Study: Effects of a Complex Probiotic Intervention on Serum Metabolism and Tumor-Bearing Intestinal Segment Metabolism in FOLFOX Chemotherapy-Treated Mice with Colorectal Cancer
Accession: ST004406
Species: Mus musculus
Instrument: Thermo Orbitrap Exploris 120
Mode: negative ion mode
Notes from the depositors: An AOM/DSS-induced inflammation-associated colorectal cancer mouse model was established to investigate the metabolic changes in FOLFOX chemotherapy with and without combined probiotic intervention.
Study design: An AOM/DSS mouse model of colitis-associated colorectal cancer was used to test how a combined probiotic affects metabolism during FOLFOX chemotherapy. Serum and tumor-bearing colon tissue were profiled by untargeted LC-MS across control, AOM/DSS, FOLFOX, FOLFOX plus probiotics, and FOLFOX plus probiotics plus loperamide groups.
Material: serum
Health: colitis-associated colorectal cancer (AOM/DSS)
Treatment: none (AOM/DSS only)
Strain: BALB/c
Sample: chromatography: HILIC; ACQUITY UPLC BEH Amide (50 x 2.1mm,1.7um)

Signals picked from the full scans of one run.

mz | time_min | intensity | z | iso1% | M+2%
508.339 | 1.82 | 1.9e6 | - | - | -
1081.687 | 1.82 | 1.3e6 | 1 | 58 | 40
607.335 | 1.82 | 6.5e5 | - | - | -
514.305 | 1.82 | 6.4e5 | 1 | 34 | -
217.061 | 1.82 | 4.1e5 | - | - | -
459.251 | 1.82 | 3.7e5 | - | - | -
587.355 | 1.82 | 3.5e5 | - | - | -
652.454 | 1.82 | 3.1e5 | - | - | -
1125.715 | 1.82 | 2.9e5 | - | - | -
76.970 | 1.82 | 2.9e5 | - | - | -
131.071 | 1.82 | 2.9e5 | - | - | -
1106.689 | 1.82 | 2.7e5 | - | - | -
656.309 | 1.82 | 2.4e5 | - | - | -
85.029 | 1.82 | 2.3e5 | - | - | -
517.255 | 1.82 | 2.3e5 | - | - | -
865.650 | 1.82 | 2.0e5 | - | - | -
642.334 | 1.82 | 1.8e5 | - | - | -
193.001 | 1.82 | 1.8e5 | - | - | -
628.410 | 1.82 | 1.7e5 | - | - | -
609.355 | 1.82 | 1.6e5 | - | - | -
229.064 | 1.82 | 1.4e5 | - | - | -
182.003 | 1.82 | 1.2e5 | - | - | -
1079.669 | 1.83 | 1.8e6 | 1 | 57 | -
506.323 | 1.83 | 1.2e6 | - | - | -
280.235 | 1.83 | 9.7e5 | - | - | -
1074.626 | 1.83 | 8.4e5 | - | - | -
614.395 | 1.83 | 6.3e5 | 1 | 33 | 40
662.361 | 1.83 | 5.9e5 | - | - | -
664.453 | 1.83 | 4.4e5 | 1 | 45 | -
640.335 | 1.83 | 4.1e5 | - | - | -
259.012 | 1.83 | 3.9e5 | - | - | -
600.329 | 1.83 | 3.3e5 | - | - | -
325.079 | 1.83 | 3.2e5 | - | - | -
889.699 | 1.83 | 3.1e5 | - | - | -
1105.672 | 1.83 | 2.9e5 | - | - | -
641.415 | 1.83 | 2.7e5 | - | - | -
297.242 | 1.83 | 2.3e5 | - | - | -
678.336 | 1.83 | 2.3e5 | - | - | -
740.363 | 1.83 | 1.9e5 | - | - | -
541.326 | 1.83 | 1.7e5 | - | - | -
